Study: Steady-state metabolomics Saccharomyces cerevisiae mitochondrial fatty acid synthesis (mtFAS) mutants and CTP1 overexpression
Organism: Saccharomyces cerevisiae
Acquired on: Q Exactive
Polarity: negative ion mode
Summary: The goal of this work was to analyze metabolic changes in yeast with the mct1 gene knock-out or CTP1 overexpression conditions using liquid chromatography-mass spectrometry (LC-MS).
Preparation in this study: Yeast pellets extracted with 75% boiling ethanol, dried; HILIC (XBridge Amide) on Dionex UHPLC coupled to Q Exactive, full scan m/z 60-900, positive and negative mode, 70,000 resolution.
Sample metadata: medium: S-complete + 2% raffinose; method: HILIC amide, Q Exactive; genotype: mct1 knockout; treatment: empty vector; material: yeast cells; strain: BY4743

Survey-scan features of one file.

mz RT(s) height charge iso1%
78.959 809 1.5e7 - -
96.960 809 1.1e7 - -
133.015 809 6.4e6 - -
87.009 809 8.1e6 - -
141.020 809 7.2e6 - -
202.120 809 3.8e6 - -
78.959 811 5.8e6 - -
134.047 811 4.0e6 - -
87.009 812 4.8e6 - -
133.015 812 6.0e6 - -
665.215 813 8.6e6 1 26
504.165 813 3.5e6 1 23
96.960 816 8.0e6 - -
141.020 816 6.0e6 - -
96.970 817 1.4e7 - -
96.960 819 7.5e6 - -
134.047 819 3.8e6 - -
221.067 819 1.6e7 1 8
438.102 819 8.3e6 1 14
89.025 819 3.6e6 - -
85.030 820 3.6e6 - -
141.020 822 5.4e6 - -
85.030 822 4.6e6 - -
89.025 822 3.7e6 1 3
497.210 823 4.9e6 1 23
96.970 823 1.2e7 - -
133.015 823 5.3e6 - -
85.030 825 4.1e6 - -
96.960 826 7.5e6 - -
141.020 826 5.6e6 - -
134.048 826 4.1e6 - -
133.015 826 3.5e6 - -
78.959 827 1.1e7 - -
133.015 829 4.2e6 - -
141.020 831 4.9e6 - -
98.025 831 4.4e6 - -
469.204 832 8.5e6 1 20
96.970 834 9.7e6 - -
133.015 834 4.7e6 - -
141.020 836 5.2e6 - -
503.162 837 5.4e6 1 19
762.207 837 5.1e6 1 26
412.146 837 3.6e6 - -
133.014 839 4.4e6 1 6
141.020 840 4.7e6 - -
96.970 841 1.0e7 - -
134.048 841 3.5e6 - -
78.959 847 8.9e6 - -
96.970 848 1.0e7 - -
141.020 848 5.0e6 - -
87.009 848 4.7e6 1 4
85.030 848 3.4e6 - -
141.020 854 4.0e6 - -
101.025 856 1.3e7 - -
96.970 856 8.9e6 - -
141.020 856 4.2e6 - -
96.970 858 8.9e6 - -
133.015 858 3.8e6 - -
96.960 858 5.7e6 - -
96.970 861 8.4e6 - -
96.960 861 5.3e6 - -
133.015 861 4.5e6 - -
96.970 864 8.5e6 - -
96.970 867 7.6e6 - -
96.970 870 7.9e6 - -
75.009 878 3.5e6 - -
98.025 878 3.5e6 - -
133.015 881 4.0e6 1 5
133.015 883 3.8e6 - -
96.970 888 7.5e6 - -
78.959 898 6.7e6 - -
96.970 898 7.0e6 - -
101.025 902 5.6e6 - -
78.959 903 6.7e6 - -
96.970 904 7.0e6 - -
78.959 904 6.7e6 - -
78.959 908 6.7e6 - -
101.025 908 5.9e6 - -
101.025 910 5.1e6 - -
96.970 911 8.1e6 - -
338.989 911 6.5e6 - -
78.959 912 7.0e6 - -
78.959 913 6.2e6 - -
96.970 914 7.7e6 - -
111.009 917 1.9e7 1 5
96.970 919 9.1e6 - -
78.959 919 7.0e6 - -
78.959 920 6.9e6 - -
96.970 922 1.0e7 - -
307.151 923 1.4e7 - -
521.328 925 1.7e7 1 22
619.305 925 4.8e6 1 22
369.198 925 4.5e6 - -
156.078 925 2.0e7 - -
145.092 926 7.4e6 - -
347.216 926 1.5e7 1 15
96.970 926 1.1e7 - -
271.081 926 5.2e6 - -
695.440 926 4.1e6 - -
145.093 927 9.4e6 - -
445.193 927 5.2e6 - -
174.102 927 4.7e6 - -
173.109 927 7.9e6 1 6
131.087 929 1.1e7 1 9
154.062 929 5.7e6 - -
173.093 929 7.1e6 - -
111.009 930 3.8e6 - -
131.087 931 9.4e6 1 5
96.970 933 1.0e7 - -
111.009 933 6.0e6 - -
478.168 933 3.7e6 1 25
132.030 934 3.9e6 - -
96.970 938 8.9e6 - -
78.959 938 7.0e6 - -
96.970 942 8.0e6 - -
78.959 942 6.6e6 - -
96.970 944 8.3e6 - -
111.009 946 1.5e7 1 6
96.970 947 7.8e6 - -
78.959 948 5.9e6 - -
78.959 949 6.4e6 - -
133.015 949 6.3e6 - -
111.009 951 1.9e7 1 5
96.970 951 9.2e6 - -
78.959 951 7.3e6 - -
78.959 952 5.9e6 - -
128.036 953 1.2e7 - -
75.009 953 3.9e6 - -
133.015 954 7.4e6 - -
101.025 959 5.7e6 1 4
78.959 964 6.8e6 - -
75.009 966 4.0e6 - -
78.959 969 7.9e6 - -
96.970 970 7.6e6 - -
78.959 973 4.8e6 - -
75.009 973 3.9e6 - -
111.009 974 1.6e7 - -
96.970 976 6.4e6 - -
75.009 976 3.6e6 1 2
128.036 977 1.4e7 - -
96.970 977 6.2e6 - -
78.959 977 5.6e6 - -
75.009 978 3.3e6 - -
111.009 981 1.3e7 - -
96.970 981 6.7e6 - -
78.959 981 5.1e6 - -
78.959 983 6.0e6 - -
111.009 986 1.4e7 1 6
75.009 987 3.4e6 - -
75.009 989 3.7e6 - -
75.009 991 4.2e6 - -
75.009 995 3.8e6 - -
96.970 1003 6.3e6 - -
78.959 1003 5.7e6 - -
101.025 1008 4.2e6 1 4
78.959 1010 6.7e6 - -
75.009 1015 3.8e6 - -
75.009 1018 4.6e6 - -
96.970 1020 6.1e6 - -
78.959 1020 5.6e6 - -
111.009 1020 1.3e7 1 6
217.003 1021 3.5e6 - -
75.009 1022 4.3e6 - -
75.009 1024 3.9e6 1 2
75.009 1027 4.1e6 - -
111.009 1028 1.2e7 1 6
78.959 1028 5.8e6 - -
111.009 1037 9.7e6 1 5
78.959 1039 5.8e6 - -
75.009 1039 3.5e6 1 2
75.009 1041 3.5e6 - -
191.020 1041 2.1e7 1 7
111.009 1044 1.1e7 1 6
78.959 1044 6.2e6 - -
191.020 1048 2.1e7 1 7
75.009 1051 3.9e6 1 2
78.959 1056 6.4e6 - -
111.009 1057 1.0e7 - -
96.970 1057 6.8e6 - -
78.959 1063 5.6e6 - -
96.971 1064 4.8e6 - -
75.009 1064 3.8e6 - -
75.009 1066 4.1e6 1 3
75.009 1069 3.5e6 - -
75.009 1070 4.0e6 - -
78.959 1071 5.2e6 - -
111.009 1076 7.1e6 - -
78.959 1077 6.3e6 - -
191.020 1080 1.7e7 1 7
75.009 1083 3.4e6 - -
96.970 1085 6.3e6 - -
96.970 1090 6.3e6 - -
78.959 1090 5.9e6 - -
75.009 1090 3.8e6 - -
78.959 1091 5.6e6 - -
191.020 1092 1.9e7 1 7
96.970 1092 6.5e6 - -
78.959 1095 5.1e6 - -
78.959 1096 3.5e6 - -
75.009 1099 3.7e6 - -
191.020 1099 1.7e7 1 7
111.009 1099 7.4e6 1 6
194.906 1099 3.6e6 - -
96.970 1101 5.5e6 - -
78.959 1101 5.0e6 - -
217.003 1101 3.9e6 1 7
78.959 1101 3.6e6 - -
75.009 1106 3.9e6 - -
78.959 1109 3.4e6 - -
78.959 1109 4.9e6 - -
96.970 1114 4.9e6 - -
191.020 1116 1.2e7 1 6
78.959 1119 4.4e6 - -
78.959 1130 3.6e6 - -
78.959 1136 3.4e6 - -
96.970 1141 3.4e6 - -
96.970 1145 3.3e6 - -
134.895 1153 5.3e6 1 1
96.960 1154 4.5e6 - -
